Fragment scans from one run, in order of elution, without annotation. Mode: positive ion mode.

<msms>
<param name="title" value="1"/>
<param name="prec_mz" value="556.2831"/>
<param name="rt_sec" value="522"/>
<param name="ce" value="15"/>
<mzs>145.9993 215.0870 283.2675 290.2520 301.1848 311.2954 331.2218 364.9115 377.7506 385.1805 426.9445 440.6961 518.0119 542.3367</mzs>
<intensities>31 49 39 73 74 29 100 31 24 24 25 29 39 39</intensities>
</msms>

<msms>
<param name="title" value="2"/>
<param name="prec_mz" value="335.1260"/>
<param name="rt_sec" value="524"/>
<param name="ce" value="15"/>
<mzs>110.1095 122.9170 156.9926 192.8699 197.0422 226.8955 233.2163 275.8554 279.7838 288.9704 301.7745 322.7302 324.9913 335.1250</mzs>
<intensities>6 4 8 10 5 6 4 5 5 5 9 7 6 100</intensities>
</msms>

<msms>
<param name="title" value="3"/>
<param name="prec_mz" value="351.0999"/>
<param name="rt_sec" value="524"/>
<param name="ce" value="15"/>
<mzs>115.0670 152.1081 159.1011 160.9945 202.1368 211.7844 217.9174 247.2023 247.2252 294.1393 295.1332 311.8112 329.2530 343.0367</mzs>
<intensities>100 31 25 26 45 27 77 38 39 48 21 47 25 31</intensities>
</msms>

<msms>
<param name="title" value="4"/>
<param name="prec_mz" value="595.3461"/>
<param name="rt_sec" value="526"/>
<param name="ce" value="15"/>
<mzs>184.8964 303.0065 404.2346 409.6516 414.8384 463.3439 482.9940 551.3227 561.3352 561.8193 569.1000 572.3276 582.3094 595.3456</mzs>
<intensities>8 8 11 9 13 9 9 14 16 9 11 10 19 100</intensities>
</msms>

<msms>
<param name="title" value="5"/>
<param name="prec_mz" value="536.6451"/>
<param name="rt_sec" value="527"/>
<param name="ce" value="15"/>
<mzs>177.9100 219.9609 222.9967 227.2000 235.8584 287.2623 295.0001 304.6983 342.0150 423.8305 442.2666 444.2940 477.8876 536.6454</mzs>
<intensities>5 5 5 10 4 5 6 5 5 5 10 5 5 100</intensities>
</msms>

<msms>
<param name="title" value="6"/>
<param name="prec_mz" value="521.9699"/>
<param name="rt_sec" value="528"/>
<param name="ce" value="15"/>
<mzs>184.0741 256.9630 283.9512 306.0455 351.8083 403.9078 425.0638 467.6927 469.0642 474.6580 493.7625 505.2016 516.8983 521.9716</mzs>
<intensities>10 6 6 5 6 5 39 5 8 5 6 7 6 100</intensities>
</msms>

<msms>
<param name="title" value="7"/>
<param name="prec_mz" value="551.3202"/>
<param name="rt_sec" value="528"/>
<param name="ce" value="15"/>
<mzs>110.9735 123.1191 227.2002 323.6839 335.2806 429.3664 430.3610 451.2479 494.2730 508.7828 509.2498 517.8003 543.4762 551.3156</mzs>
<intensities>26 31 29 31 27 29 39 28 39 28 29 58 24 100</intensities>
</msms>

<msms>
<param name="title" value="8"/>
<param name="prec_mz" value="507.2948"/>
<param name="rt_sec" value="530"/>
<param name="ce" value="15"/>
<mzs>191.0581 222.1216 227.1925 243.1231 320.1531 427.3426 433.3633 444.7290 451.2422 457.7092 463.2479 473.2563 475.8117 507.2904</mzs>
<intensities>100 72 83 55 64 98 51 74 60 62 64 81 62 58</intensities>
</msms>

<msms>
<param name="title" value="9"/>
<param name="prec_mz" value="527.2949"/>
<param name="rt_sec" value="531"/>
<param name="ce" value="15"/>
<mzs>135.0793 137.9541 188.9840 215.1025 244.8941 268.9409 283.1156 319.0760 326.7909 397.2097 409.3265 433.7408 446.1589 527.2955</mzs>
<intensities>59 49 59 49 100 85 68 83 68 56 54 56 95 68</intensities>
</msms>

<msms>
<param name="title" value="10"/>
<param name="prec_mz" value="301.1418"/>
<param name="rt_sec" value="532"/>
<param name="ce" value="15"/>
<mzs>102.9937 167.9205 169.0631 179.1380 191.7918 212.2398 245.1688 249.8657 262.0362 272.1224 280.8172 280.8387 285.0352 295.9824</mzs>
<intensities>48 61 49 64 43 100 45 57 48 51 51 48 51 56</intensities>
</msms>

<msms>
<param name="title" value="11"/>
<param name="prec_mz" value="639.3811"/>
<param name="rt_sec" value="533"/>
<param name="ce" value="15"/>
<mzs>268.1287 285.0570 292.9579 375.2039 421.3871 435.2182 477.2016 477.3193 485.9094 498.9694 610.3591 617.3770 620.0325 639.3796</mzs>
<intensities>1 1 1 1 2 1 1 1 1 1 1 3 2 100</intensities>
</msms>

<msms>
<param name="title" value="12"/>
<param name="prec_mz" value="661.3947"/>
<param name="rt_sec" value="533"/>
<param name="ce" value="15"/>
<mzs>184.8876 202.0903 292.9160 316.1875 408.0374 459.2047 553.9210 572.3804 595.3557 598.1933 613.2751 638.0581 643.5560 661.3980</mzs>
<intensities>3 4 3 4 4 3 4 4 5 3 3 3 3 100</intensities>
</msms>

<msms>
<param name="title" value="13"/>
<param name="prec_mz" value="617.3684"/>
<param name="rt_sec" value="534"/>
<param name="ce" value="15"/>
<mzs>367.1205 372.4546 398.0634 464.4990 464.7285 485.1255 519.8444 555.9368 563.7604 570.5564 573.3000 575.2396 595.6760 617.3696</mzs>
<intensities>2 2 2 3 2 2 2 2 2 2 2 2 2 100</intensities>
</msms>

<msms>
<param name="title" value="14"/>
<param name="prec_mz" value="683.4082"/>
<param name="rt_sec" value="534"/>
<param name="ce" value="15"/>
<mzs>221.1268 227.1288 275.7937 284.8276 413.2679 508.3609 569.3661 596.3589 617.3660 632.3688 638.8767 650.3962 657.7289 683.4085</mzs>
<intensities>3 6 4 4 3 3 4 4 5 11 3 7 5 100</intensities>
</msms>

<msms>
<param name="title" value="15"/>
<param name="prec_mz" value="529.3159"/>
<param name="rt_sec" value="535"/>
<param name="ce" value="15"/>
<mzs>113.0910 128.8931 248.8486 260.9032 275.3128 331.3278 404.6518 446.4453 447.1914 478.3766 491.3621 518.6624 527.7180 529.3149</mzs>
<intensities>2 2 2 2 2 2 3 2 2 2 2 3 2 100</intensities>
</msms>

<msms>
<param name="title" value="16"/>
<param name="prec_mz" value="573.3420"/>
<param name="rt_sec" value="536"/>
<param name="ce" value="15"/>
<mzs>170.9468 171.0610 243.1201 271.2038 332.7289 370.9419 436.7777 463.2632 476.8277 486.2662 514.3477 552.9676 564.9472 573.3442</mzs>
<intensities>10 5 4 7 5 4 4 5 4 5 8 6 27 100</intensities>
</msms>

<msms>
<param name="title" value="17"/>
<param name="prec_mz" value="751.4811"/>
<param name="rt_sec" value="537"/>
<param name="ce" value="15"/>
<mzs>112.9508 228.8129 384.7421 392.2480 430.8440 441.1642 516.8148 567.0898 606.6070 663.9481 712.3803 716.9294 717.4163 751.4819</mzs>
<intensities>4 4 4 4 5 4 9 7 4 6 4 6 11 100</intensities>
</msms>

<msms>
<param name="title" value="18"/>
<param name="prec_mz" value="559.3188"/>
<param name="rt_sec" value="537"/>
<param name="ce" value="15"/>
<mzs>168.0793 177.1664 230.9966 235.1306 310.0349 345.2363 346.7913 355.8401 382.9286 385.1815 403.3442 422.9627 552.5255 559.3235</mzs>
<intensities>35 37 18 17 16 26 34 21 16 65 21 19 30 100</intensities>
</msms>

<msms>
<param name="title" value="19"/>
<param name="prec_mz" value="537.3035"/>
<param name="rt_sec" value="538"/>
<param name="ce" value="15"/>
<mzs>164.9845 224.0301 226.1042 227.1931 352.3076 373.2382 376.7488 394.6601 402.7533 441.7778 448.3314 504.3459 514.9590 537.2992</mzs>
<intensities>50 93 43 47 40 60 59 59 45 72 57 50 91 100</intensities>
</msms>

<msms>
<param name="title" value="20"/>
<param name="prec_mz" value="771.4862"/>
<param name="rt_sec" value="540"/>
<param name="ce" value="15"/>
<mzs>662.7981 685.3779 738.4391 739.4481 771.4860</mzs>
<intensities>2 1 1 1 100</intensities>
</msms>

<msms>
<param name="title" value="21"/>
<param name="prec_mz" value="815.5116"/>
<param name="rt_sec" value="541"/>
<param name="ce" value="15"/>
<mzs>308.8330 323.2765 375.1985 471.2563 474.3015 643.2900 660.1238 676.4797 687.9656 727.8058 730.9987 782.4586 783.4641 815.5126</mzs>
<intensities>1 1 1 1 1 1 1 1 2 1 1 2 2 100</intensities>
</msms>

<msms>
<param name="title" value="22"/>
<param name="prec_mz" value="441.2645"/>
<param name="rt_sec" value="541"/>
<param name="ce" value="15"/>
<mzs>167.0139 171.0314 182.8958 282.0645 282.9337 325.3081 331.1755 339.9561 346.2342 360.3953 367.3820 372.1388 403.3434 441.2644</mzs>
<intensities>23 27 20 31 27 26 27 45 47 30 21 48 22 100</intensities>
</msms>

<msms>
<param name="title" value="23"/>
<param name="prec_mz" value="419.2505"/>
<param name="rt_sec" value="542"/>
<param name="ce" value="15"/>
<mzs>123.0941 136.0234 156.9795 157.0435 164.1043 173.9701 184.8904 185.0093 221.0566 224.1651 303.8224 321.1431 351.2501 375.2866</mzs>
<intensities>26 23 29 24 45 27 100 29 24 53 23 95 35 24</intensities>
</msms>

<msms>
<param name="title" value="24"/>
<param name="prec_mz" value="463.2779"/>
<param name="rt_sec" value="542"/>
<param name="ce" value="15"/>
<mzs>135.0057 154.9956 164.9345 251.1249 320.8252 331.1674 356.1042 395.4403 396.6589 409.2549 419.2881 440.2271 447.7349 463.2791</mzs>
<intensities>26 19 63 19 20 25 27 28 40 33 21 20 27 100</intensities>
</msms>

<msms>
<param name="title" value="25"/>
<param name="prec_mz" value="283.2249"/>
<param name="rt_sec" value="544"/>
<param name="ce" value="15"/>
<mzs>132.9413 134.0981 144.1261 157.1014 159.0815 169.1040 185.0688 191.0403 197.0791 229.0973 243.1386 266.2881 269.0916 283.2240</mzs>
<intensities>46 43 45 70 79 46 45 46 46 70 46 45 57 100</intensities>
</msms>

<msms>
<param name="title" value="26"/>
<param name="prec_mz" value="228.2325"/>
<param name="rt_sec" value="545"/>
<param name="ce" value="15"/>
<mzs>119.0879 145.0792 172.0845 187.1039 187.1472 212.2412</mzs>
<intensities>62 100 69 53 47 47</intensities>
</msms>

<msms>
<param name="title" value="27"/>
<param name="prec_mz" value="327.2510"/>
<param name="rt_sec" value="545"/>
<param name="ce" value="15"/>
<mzs>152.0623 160.0877 171.0810 171.9665 183.1029 187.1489 210.1355 217.1792 238.1126 251.8998 268.1795 285.0974 287.7434 327.2499</mzs>
<intensities>29 57 39 33 24 27 25 24 35 39 22 25 23 100</intensities>
</msms>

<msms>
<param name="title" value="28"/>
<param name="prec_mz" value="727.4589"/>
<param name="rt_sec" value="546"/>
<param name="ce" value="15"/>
<mzs>199.0953 200.8648 271.1484 312.0622 325.2740 347.0542 399.7285 462.8191 550.7263 567.7820 694.9193 695.4401 695.9224 727.4594</mzs>
<intensities>1 1 1 2 2 1 1 2 1 1 1 4 2 100</intensities>
</msms>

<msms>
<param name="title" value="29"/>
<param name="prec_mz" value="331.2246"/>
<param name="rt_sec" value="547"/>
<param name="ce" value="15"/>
<mzs>108.0379 142.0301 142.8934 154.0406 158.8429 204.9243 230.2323 240.2725 263.8521 281.1186 293.3198 296.9929 303.7938 331.2228</mzs>
<intensities>44 50 39 55 81 44 59 52 43 43 75 62 44 100</intensities>
</msms>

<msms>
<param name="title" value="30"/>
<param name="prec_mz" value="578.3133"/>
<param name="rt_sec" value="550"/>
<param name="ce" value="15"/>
<mzs>159.9654 200.8682 228.1319 285.1233 293.1840 296.0428 318.8010 405.2231 419.2257 454.1775 535.3258 559.3870 566.9435 578.3101</mzs>
<intensities>64 56 48 50 66 60 62 79 58 77 85 89 83 100</intensities>
</msms>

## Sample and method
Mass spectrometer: Waters SYNAPT G2-S
